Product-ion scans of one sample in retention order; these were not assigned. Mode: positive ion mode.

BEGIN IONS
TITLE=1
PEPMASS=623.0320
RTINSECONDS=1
540.0065 100
623.0307 84
477.9898 40
558.0191 30
475.9932 24
393.9708 23
455.9875 21
413.9755 14
415.9730 14
541.0114 13
331.9520 12
351.9601 10
289.9449 6
457.9806 6
END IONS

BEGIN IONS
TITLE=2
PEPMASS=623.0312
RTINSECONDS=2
540.0066 100
623.0303 93
477.9885 43
558.0191 35
393.9711 24
475.9927 24
455.9866 20
413.9778 16
415.9719 14
331.9528 14
541.0067 12
351.9567 11
289.9413 8
457.9859 7
END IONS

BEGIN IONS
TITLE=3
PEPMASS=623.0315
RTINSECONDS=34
540.0056 100
623.0326 78
477.9915 35
558.0183 35
475.9924 26
393.9699 22
455.9872 21
413.9769 17
415.9721 14
331.9526 13
541.0052 12
351.9592 8
289.9415 8
457.9848 8
END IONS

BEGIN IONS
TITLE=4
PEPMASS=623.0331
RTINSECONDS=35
540.0054 100
623.0322 88
477.9892 35
558.0163 28
393.9702 25
475.9932 23
455.9864 20
415.9715 17
413.9762 16
541.0081 12
331.9538 10
351.9596 10
289.9425 7
457.9835 7
END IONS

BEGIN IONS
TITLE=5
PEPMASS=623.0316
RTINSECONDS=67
540.0053 100
623.0319 89
477.9898 40
558.0189 36
393.9717 25
475.9937 24
455.9875 22
413.9746 16
415.9729 14
331.9523 12
541.0092 12
351.9598 10
289.9425 7
457.9818 7
END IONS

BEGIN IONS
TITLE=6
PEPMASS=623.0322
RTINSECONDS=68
540.0057 100
623.0311 88
477.9888 38
558.0159 29
393.9696 23
475.9920 22
455.9852 17
413.9764 14
415.9730 14
331.9523 12
541.0097 11
351.9580 8
289.9440 7
457.9845 7
END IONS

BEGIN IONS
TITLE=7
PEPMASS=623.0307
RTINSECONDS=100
540.0058 100
623.0323 90
477.9883 41
558.0176 33
475.9930 24
393.9688 23
455.9857 22
413.9753 17
415.9735 13
331.9517 12
541.0076 12
351.9600 10
289.9420 7
457.9808 6
END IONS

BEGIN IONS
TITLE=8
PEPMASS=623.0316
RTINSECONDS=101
540.0064 100
623.0319 90
477.9881 41
558.0160 34
475.9938 27
393.9673 23
455.9890 22
413.9753 16
415.9715 15
541.0102 12
331.9558 11
351.9603 9
289.9444 7
457.9885 7
END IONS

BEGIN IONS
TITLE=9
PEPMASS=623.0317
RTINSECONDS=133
540.0074 100
623.0322 82
477.9905 41
558.0168 33
393.9705 27
475.9939 25
455.9877 23
413.9761 16
415.9706 15
331.9523 13
351.9585 11
541.0103 10
457.9814 7
289.9418 6
END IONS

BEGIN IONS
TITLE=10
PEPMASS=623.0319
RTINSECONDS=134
540.0068 100
623.0314 86
477.9882 43
558.0173 32
393.9699 24
455.9889 22
475.9938 22
413.9775 16
415.9725 15
331.9526 13
541.0120 11
351.9588 9
289.9457 8
457.9847 8
END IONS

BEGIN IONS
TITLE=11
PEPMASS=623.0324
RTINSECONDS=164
540.0054 100
623.0312 99
558.0192 39
477.9880 36
475.9914 29
393.9696 22
455.9877 20
415.9714 16
331.9527 15
413.9768 14
351.9616 11
541.0054 9
289.9436 8
457.9840 7
END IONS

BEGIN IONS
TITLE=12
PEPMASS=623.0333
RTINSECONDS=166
540.0065 100
623.0334 90
477.9904 39
558.0172 33
475.9946 25
393.9721 23
455.9872 21
413.9761 16
415.9695 15
331.9526 13
541.0101 12
351.9592 9
289.9437 7
457.9823 7
END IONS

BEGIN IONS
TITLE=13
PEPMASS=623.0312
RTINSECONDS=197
540.0062 100
623.0309 95
477.9891 41
558.0188 39
475.9927 26
393.9688 23
455.9846 20
413.9730 18
415.9707 14
331.9532 13
541.0081 12
351.9614 10
289.9427 7
269.9351 7
END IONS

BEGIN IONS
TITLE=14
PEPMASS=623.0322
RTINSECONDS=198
540.0068 100
623.0327 88
477.9897 39
558.0178 36
475.9926 23
393.9694 23
455.9842 19
413.9766 15
415.9709 12
331.9530 12
541.0132 12
351.9594 8
289.9399 8
457.9857 7
END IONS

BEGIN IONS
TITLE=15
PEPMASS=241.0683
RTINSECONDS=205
216.0757 100
172.0876 78
198.0637 47
170.0732 22
217.0696 12
145.0792 10
138.1089 9
217.0907 9
111.0396 8
173.0812 7
157.0637 6
189.0342 6
170.0414 6
140.0863 6
END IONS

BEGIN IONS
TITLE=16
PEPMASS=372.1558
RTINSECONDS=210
189.1011 100
121.0275 32
190.1024 12
124.0396 8
247.9155 5
270.9800 5
258.1509 4
188.0708 3
307.9876 3
207.1538 3
331.9552 3
289.0954 3
211.1058 3
279.3269 3
END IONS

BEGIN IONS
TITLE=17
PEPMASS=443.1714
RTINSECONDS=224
171.0794 100
267.1721 78
147.0806 77
309.1860 42
173.0973 38
327.1930 37
291.1693 33
121.0626 31
135.0775 26
197.0952 25
249.1287 24
172.0844 21
251.1439 19
279.1704 19
END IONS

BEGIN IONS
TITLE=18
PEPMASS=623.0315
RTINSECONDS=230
540.0045 100
623.0329 95
477.9899 39
558.0167 35
475.9921 23
455.9863 23
393.9695 23
413.9767 15
331.9536 14
541.0110 13
415.9697 12
351.9585 12
289.9413 9
457.9793 7
END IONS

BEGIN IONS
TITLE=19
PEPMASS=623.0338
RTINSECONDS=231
540.0061 100
623.0327 95
477.9892 42
558.0177 37
393.9693 24
475.9953 23
455.9852 21
415.9742 15
413.9767 14
541.0077 14
331.9529 13
351.9575 10
289.9420 8
457.9760 6
END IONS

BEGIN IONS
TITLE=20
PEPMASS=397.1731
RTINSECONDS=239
147.0423 100
395.2690 36
188.1082 25
105.0314 24
119.0465 22
148.0348 10
251.1289 5
284.1878 4
283.2351 4
201.1635 4
339.2148 4
208.1372 4
189.1128 3
150.1072 3
END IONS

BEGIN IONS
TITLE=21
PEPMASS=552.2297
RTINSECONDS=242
552.2292 100
534.2097 12
148.0045 11
536.2283 6
397.3029 5
487.1631 5
516.2167 4
411.2426 4
516.1787 4
393.2493 3
395.2642 3
513.2661 3
518.2524 3
105.0729 3
END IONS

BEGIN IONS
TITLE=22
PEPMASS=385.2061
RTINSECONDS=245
147.0798 100
173.0950 99
187.1121 15
121.0639 13
267.1757 12
161.0939 11
171.0773 10
145.1014 10
159.0791 9
148.0819 8
158.0743 7
174.1011 7
145.0653 7
188.1104 7
END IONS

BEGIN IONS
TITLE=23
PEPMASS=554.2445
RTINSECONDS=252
554.2395 100
552.2299 46
536.2410 14
148.0039 14
518.2021 11
534.2311 10
518.1656 10
213.1268 8
208.0658 7
534.1522 7
159.1127 7
97.1033 6
185.1060 6
503.2080 6
END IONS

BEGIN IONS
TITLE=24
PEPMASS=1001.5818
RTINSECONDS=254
462.2657 100
480.2776 38
463.2692 34
498.2867 21
337.2509 16
481.2793 12
464.2695 9
450.2643 8
499.2905 7
516.2987 6
338.2549 5
319.2404 3
451.2718 3
517.2990 3
END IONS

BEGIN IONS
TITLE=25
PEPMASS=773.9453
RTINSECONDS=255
462.2656 100
480.2766 46
463.2698 28
498.2864 25
337.2513 19
481.2801 14
516.2974 10
464.2671 9
499.2890 7
338.2544 5
482.2777 4
517.3011 3
319.2412 3
227.1418 2
END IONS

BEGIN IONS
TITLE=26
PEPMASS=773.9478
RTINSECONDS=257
480.2755 100
462.2657 73
498.2855 31
481.2816 30
516.2992 26
463.2692 19
337.2510 12
499.2921 11
538.2823 10
464.2680 9
482.2808 9
517.2991 9
208.0611 6
520.2740 5
END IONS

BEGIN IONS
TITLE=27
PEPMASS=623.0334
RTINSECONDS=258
540.0051 100
623.0317 98
477.9883 39
558.0181 34
393.9702 24
475.9934 24
455.9879 18
413.9763 16
415.9713 15
331.9536 13
541.0117 12
351.9599 9
289.9428 8
457.9795 7
END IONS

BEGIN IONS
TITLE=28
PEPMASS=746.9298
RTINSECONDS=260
480.2767 100
481.2799 32
498.2866 29
126.0215 14
462.2666 10
482.2787 9
355.2625 9
499.2892 8
337.2513 7
463.2702 4
500.2875 3
483.2827 2
END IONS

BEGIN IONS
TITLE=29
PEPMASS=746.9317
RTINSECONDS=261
480.2758 100
481.2793 30
498.2876 27
126.0210 12
462.2663 12
355.2607 11
482.2790 10
499.2920 8
337.2512 8
463.2703 3
500.2852 3
338.2544 3
483.2810 3
356.2672 2
END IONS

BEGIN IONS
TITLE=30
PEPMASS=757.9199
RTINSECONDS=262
480.2768 100
520.2698 66
462.2652 37
498.2888 33
481.2812 29
521.2738 15
337.2496 14
126.0209 14
355.2601 9
499.2833 9
148.0030 9
184.0713 9
463.2711 7
482.2814 7
END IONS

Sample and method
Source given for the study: animalia
Mass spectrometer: maXis
Preparation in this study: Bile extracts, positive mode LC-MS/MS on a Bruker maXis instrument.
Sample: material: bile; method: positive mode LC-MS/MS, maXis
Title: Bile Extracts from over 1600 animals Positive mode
